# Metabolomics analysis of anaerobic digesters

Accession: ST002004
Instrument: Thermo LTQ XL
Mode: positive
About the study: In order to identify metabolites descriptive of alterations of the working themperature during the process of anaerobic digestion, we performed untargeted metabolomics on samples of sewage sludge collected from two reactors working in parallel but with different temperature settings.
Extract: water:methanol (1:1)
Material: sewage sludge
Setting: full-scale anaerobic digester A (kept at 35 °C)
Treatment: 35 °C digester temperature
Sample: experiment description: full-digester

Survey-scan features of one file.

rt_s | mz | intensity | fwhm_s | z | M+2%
182 | 283.175 | 5.9e4 | 48 | 1 | -
184 | 300.201 | 1.4e5 | 80 | - | -
188 | 88.075 | 2.2e5 | 5 | 1 | -
189 | 305.156 | 2.8e4 | 21 | - | -
189 | 137.042 | 1.0e4 | 21 | - | -
190 | 181.027 | 1.5e4 | 22 | - | -
190 | 82.052 | 9.3e3 | 46 | - | -
191 | 69.044 | 2.2e5 | 8 | - | -
191 | 159.043 | 2.7e4 | 6 | - | -
191 | 482.404 | 1.4e4 | 33 | - | -
191 | 133.027 | 9.9e3 | 14 | - | -
194 | 136.061 | 2.2e5 | 7 | - | -
195 | 60.044 | 1.5e5 | 5 | - | -
196 | 452.394 | 8.5e3 | 33 | - | -
197 | 69.044 | 2.7e5 | 4 | - | -
197 | 287.116 | 4.3e4 | 11 | - | -
197 | 137.042 | 1.8e4 | 7 | - | -
197 | 253.106 | 1.0e4 | 22 | - | -
197 | 81.987 | 9.8e3 | 16 | - | -
198 | 64.015 | 1.7e5 | 12 | - | -
198 | 214.016 | 1.4e4 | 19 | - | -
198 | 268.098 | 1.3e4 | 7 | - | -
198 | 252.114 | 1.1e4 | 11 | - | -
199 | 136.061 | 3.2e5 | 6 | 1 | -
199 | 128.070 | 1.1e4 | 28 | - | -
200 | 269.100 | 1.4e4 | 28 | - | -
200 | 267.046 | 1.3e4 | 19 | - | -
201 | 145.097 | 4.9e4 | 17 | - | -
201 | 268.111 | 1.1e4 | 26 | - | -
202 | 148.096 | 2.2e4 | 28 | - | -
203 | 213.054 | 1.0e4 | 33 | - | -
204 | 59.060 | 1.1e5 | 9 | - | -
207 | 137.043 | 2.1e4 | 9 | - | -
207 | 137.064 | 1.2e4 | 8 | - | -
207 | 270.107 | 9.1e3 | 5 | - | -
208 | 69.044 | 3.1e5 | 5 | - | -
209 | 157.993 | 2.1e4 | 24 | - | -
209 | 175.020 | 1.0e4 | 16 | - | -
210 | 79.989 | 2.7e5 | 15 | - | -
212 | 60.044 | 2.1e5 | 6 | - | -
212 | 269.107 | 9.5e4 | 36 | 1 | -
212 | 224.114 | 1.7e4 | 46 | - | -
212 | 162.946 | 9.3e3 | 35 | - | -
213 | 137.064 | 1.0e4 | 5 | - | -
215 | 81.987 | 1.3e4 | 20 | - | -
215 | 272.100 | 1.1e4 | 43 | - | -
216 | 83.060 | 2.4e4 | 7 | - | -
217 | 268.108 | 1.3e4 | 33 | - | -
218 | 175.001 | 1.9e4 | 40 | - | -
218 | 137.064 | 1.4e4 | 15 | - | -
219 | 79.989 | 2.8e5 | 4 | - | -
219 | 60.044 | 2.2e5 | 7 | - | -
219 | 151.096 | 1.5e4 | 128 | - | -
219 | 268.097 | 1.3e4 | 6 | - | -
219 | 111.066 | 1.1e4 | 22 | - | -
220 | 74.096 | 1.0e5 | 70 | - | -
220 | 142.016 | 6.4e4 | 30 | - | -
220 | 146.980 | 2.6e4 | 62 | - | -
220 | 114.091 | 1.2e4 | 34 | - | -
220 | 123.091 | 9.2e3 | 11 | - | -
222 | 163.017 | 4.5e4 | 30 | - | -
222 | 203.139 | 9.0e3 | 50 | - | -
223 | 64.015 | 2.0e5 | 13 | 1 | -
224 | 207.043 | 9.4e3 | 12 | - | -
227 | 79.989 | 2.9e5 | 13 | - | -
227 | 138.049 | 1.1e5 | 23 | - | -
227 | 286.107 | 8.5e3 | 18 | - | -
229 | 79.989 | 2.3e5 | 6 | - | -
229 | 74.096 | 9.5e4 | 8 | - | -
231 | 242.284 | 1.2e5 | 4 | - | -
231 | 111.066 | 9.5e3 | 14 | - | -
232 | 60.044 | 2.3e5 | 11 | - | -
234 | 138.042 | 2.2e4 | 32 | - | -
234 | 300.053 | 8.6e3 | 18 | - | -
235 | 81.987 | 1.5e4 | 14 | - | -
235 | 286.120 | 1.0e4 | 46 | - | -
236 | 64.015 | 2.8e5 | 6 | - | -
236 | 60.044 | 2.7e5 | 15 | - | -
238 | 79.989 | 3.4e5 | 15 | - | -
239 | 291.048 | 2.0e4 | 68 | - | -
239 | 359.069 | 1.4e4 | 23 | - | -
239 | 394.352 | 9.5e3 | 13 | - | -
241 | 118.086 | 1.1e4 | 70 | - | -
241 | 100.112 | 1.0e4 | 9 | - | -
241 | 96.921 | 8.6e3 | 9 | - | -
243 | 137.052 | 9.1e3 | 26 | - | -
244 | 101.071 | 1.5e4 | 52 | - | -
244 | 268.099 | 1.0e4 | 18 | - | -
245 | 64.015 | 2.9e5 | 8 | - | -
246 | 142.016 | 6.5e4 | 84 | - | -
246 | 288.118 | 8.2e3 | 5 | - | -
247 | 60.044 | 2.0e5 | 5 | - | -
248 | 141.065 | 9.0e3 | 22 | - | -
249 | 159.043 | 1.3e5 | 81 | - | -
251 | 79.989 | 3.0e5 | 4 | - | -
251 | 64.015 | 1.9e5 | 6 | 1 | -
251 | 253.093 | 6.1e4 | 65 | - | -
251 | 438.378 | 1.4e4 | 16 | 1 | -
251 | 111.066 | 1.3e4 | 20 | - | -
251 | 286.120 | 1.1e4 | 21 | - | -
